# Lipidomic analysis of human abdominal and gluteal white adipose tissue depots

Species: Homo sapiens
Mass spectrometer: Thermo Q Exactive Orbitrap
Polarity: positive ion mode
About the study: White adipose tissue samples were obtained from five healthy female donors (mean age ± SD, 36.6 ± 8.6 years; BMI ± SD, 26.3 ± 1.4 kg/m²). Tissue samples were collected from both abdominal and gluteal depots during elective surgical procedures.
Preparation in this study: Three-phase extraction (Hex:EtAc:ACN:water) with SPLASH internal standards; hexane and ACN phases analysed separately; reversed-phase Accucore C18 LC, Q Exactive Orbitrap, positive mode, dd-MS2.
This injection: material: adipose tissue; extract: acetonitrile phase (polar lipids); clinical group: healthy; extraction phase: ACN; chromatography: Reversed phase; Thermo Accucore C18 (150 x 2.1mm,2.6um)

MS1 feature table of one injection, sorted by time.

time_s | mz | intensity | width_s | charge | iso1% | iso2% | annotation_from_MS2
177 | 424.3639 | 4.6e6 | 13 | 1 | 24 | - | C22H50NO6+
177 | 556.4428 | 3.6e6 | 11 | 1 | 29 | 5 |
177 | 251.0472 | 8.0e5 | 13 | 1 | 13 | - |
179 | 735.4198 | 9.0e6 | 11 | 1 | 46 | 11 |
179 | 751.3926 | 4.9e6 | 11 | 1 | 45 | 16 |
179 | 746.5634 | 8.3e5 | 14 | 1 | 42 | 12 |
182 | 512.4167 | 3.4e6 | 11 | 1 | 28 | 5 | C26H58NO8+
182 | 702.5374 | 1.2e6 | 16 | 1 | 41 | 10 |
185 | 468.3905 | 3.9e6 | 11 | 1 | 27 | 5 |
187 | 658.5113 | 1.7e6 | 16 | 1 | 40 | 9 | C33H72NO11+
190 | 530.3486 | 2.6e7 | 11 | 1 | 35 | 7 | C31H48NO6+
190 | 502.3174 | 2.1e7 | 11 | 1 | 32 | 6 | C29H44NO6+
190 | 485.2908 | 1.2e7 | 11 | 1 | 31 | - | C29H41O6+
190 | 507.2727 | 3.9e6 | 11 | 1 | 31 | - |
190 | 556.3450 | 3.3e6 | 11 | 1 | 35 | - |
190 | 523.2469 | 2.9e6 | 11 | 1 | 32 | - |
190 | 614.4848 | 2.3e6 | 16 | 1 | 34 | 8 |
190 | 528.3140 | 1.5e6 | 11 | - | - | - |
190 | 516.3333 | 1.4e6 | 11 | - | - | - | C30H46NO6+
190 | 425.3672 | 8.7e5 | 11 | - | - | - |
190 | 555.3486 | 7.7e5 | 11 | - | - | - |
193 | 463.1316 | 6.7e5 | 11 | - | - | - |
196 | 496.3409 | 1.2e7 | 11 | 1 | 27 | 5 | LPC 16:0, C24H50NO7P [M+H]+
196 | 570.4585 | 2.9e6 | 16 | 1 | 33 | 6 | C29H64NO9+
196 | 336.3265 | 2.3e6 | 8 | - | - | - |
196 | 380.3377 | 2.3e6 | 11 | 1 | 22 | - |
196 | 376.3191 | 1.8e6 | 8 | - | - | - |
196 | 399.3953 | 1.1e6 | 11 | - | - | - |
196 | 363.3109 | 1.0e6 | 11 | 1 | 22 | - |
196 | 399.1787 | 8.5e5 | 104 | 1 | 18 | - |
198 | 383.2046 | 5.8e6 | 99 | 1 | 19 | 3 |
201 | 529.4002 | 3.4e7 | 14 | 1 | 29 | 5 | C32H53N2O4+
201 | 522.3562 | 4.2e6 | 14 | 1 | 29 | - | LPC 18:1, C26H52NO7P [M+H]+
201 | 526.4322 | 3.3e6 | 16 | 1 | 27 | 6 | C27H60NO8+
201 | 528.3941 | 2.3e6 | 11 | - | - | - |
201 | 374.3032 | 1.8e6 | 8 | - | - | - |
201 | 551.3821 | 1.3e6 | 16 | 1 | 31 | - |
201 | 319.2845 | 1.2e6 | 11 | - | - | - | Triethylene Glycol Monododecyl Ether, C18H38O4 [M+H]+
201 | 336.3109 | 1.1e6 | 11 | - | - | - |
201 | 430.3896 | 9.9e5 | 11 | - | - | - | C25H52NO4+
201 | 284.3316 | 7.4e5 | 216 | - | - | - |
204 | 352.3210 | 9.4e6 | 11 | 1 | 21 | - |
204 | 717.4098 | 5.2e6 | 8 | 1 | 46 | - |
204 | 482.4056 | 4.9e6 | 16 | 1 | 25 | 4 |
204 | 740.4829 | 2.8e6 | 8 | 1 | 51 | - |
204 | 397.3791 | 2.0e6 | 13 | - | - | - |
204 | 733.3819 | 1.6e6 | 11 | 1 | 55 | - |
207 | 714.4697 | 1.7e9 | 8 | 1 | 45 | 11 |
207 | 473.1925 | 2.4e7 | 8 | 1 | 28 | 4 |
207 | 712.4542 | 2.1e7 | 11 | 1 | 45 | - |
207 | 307.1290 | 2.0e7 | 8 | 1 | 15 | - |
207 | 529.2550 | 9.9e6 | 8 | 1 | 31 | - |
207 | 585.3176 | 8.6e6 | 8 | 1 | 30 | - |
207 | 259.1692 | 2.3e6 | 11 | - | - | - |
207 | 325.1396 | 2.2e6 | 8 | - | - | - |
207 | 378.2493 | 1.5e6 | 227 | 1 | 32 | - |
207 | 719.4770 | 1.4e6 | 8 | - | - | - |
207 | 363.1912 | 1.4e6 | 8 | - | - | - |
207 | 719.3577 | 1.1e6 | 11 | - | - | - |
207 | 787.4115 | 1.0e6 | 8 | - | - | - |
207 | 804.4022 | 9.1e5 | 11 | - | - | - |
207 | 602.3452 | 8.2e5 | 8 | - | - | - | C32H48N3O8+
207 | 719.3712 | 7.6e5 | 11 | - | - | - |
207 | 777.3836 | 7.1e5 | 8 | - | - | - |
207 | 742.4314 | 6.5e5 | 11 | - | - | - |
209 | 719.4239 | 1.7e8 | 13 | 1 | 44 | 11 |
209 | 742.4998 | 1.3e8 | 13 | 1 | 48 | 12 |
209 | 735.3977 | 6.3e7 | 13 | 1 | 42 | 15 |
209 | 728.4839 | 1.2e7 | 11 | 1 | 45 | 14 |
209 | 361.2226 | 4.3e6 | 360 | 1 | 23 | 4 | Tributyl citrate, C18H32O7 [M+H]+
209 | 714.5722 | 1.6e6 | 8 | - | - | - |
209 | 487.3530 | 1.6e6 | 11 | 1 | 23 | - |
209 | 741.4026 | 1.1e6 | 8 | 1 | 66 | - |
209 | 756.5187 | 1.1e6 | 11 | 1 | 32 | - |
209 | 755.4951 | 1.0e6 | 11 | - | - | - |
209 | 714.3492 | 9.2e5 | 8 | - | - | - |
209 | 836.5066 | 7.1e5 | 11 | 1 | 33 | - |
209 | 480.3092 | 6.1e5 | 11 | - | - | - | LPE 18:1, C23H46NO7P [M+H]+
212 | 438.3795 | 8.1e6 | 16 | 1 | 25 | 4 |
212 | 674.4637 | 2.9e6 | 8 | 1 | 47 | - |
212 | 259.1546 | 6.3e5 | 320 | - | - | - | C13H23O5+
215 | 406.2808 | 3.6e6 | 387 | 1 | 23 | - | C20H40NO7+
215 | 730.4638 | 1.7e6 | 11 | 1 | 42 | - |
215 | 758.4952 | 6.5e5 | 16 | - | - | - |
217 | 394.3534 | 2.2e6 | 16 | 1 | 19 | - | C21H48NO5+
217 | 654.3331 | 1.1e6 | 54 | 1 | 41 | - |
217 | 315.2536 | 8.8e5 | 8 | - | - | - | Dibutyl sebacate, C18H34O4 [M+H]+
217 | 672.5273 | 7.4e5 | 13 | 1 | 38 | - |
220 | 309.3270 | 1.3e6 | 8 | 1 | 21 | - |
223 | 480.3463 | 2.7e6 | 14 | 1 | 25 | - | C24H51NO6P+
223 | 628.5010 | 1.0e6 | 16 | 1 | 38 | - | C32H70NO10+
225 | 485.3615 | 6.1e6 | 8 | 1 | 32 | - |
225 | 427.3583 | 3.5e6 | 8 | 1 | 32 | - |
225 | 430.3903 | 2.7e6 | 14 | 1 | 24 | - | C25H52NO4+
225 | 508.4375 | 1.5e6 | 8 | 1 | 34 | - |
225 | 445.3688 | 1.4e6 | 8 | 1 | 34 | - | C29H49O3+
225 | 501.3356 | 6.9e5 | 8 | - | - | - |
228 | 584.4747 | 1.4e6 | 19 | 1 | 32 | - |
228 | 716.4495 | 1.0e6 | 8 | - | - | - |
228 | 506.3620 | 6.2e5 | 14 | 1 | 24 | - | C26H53NO6P+
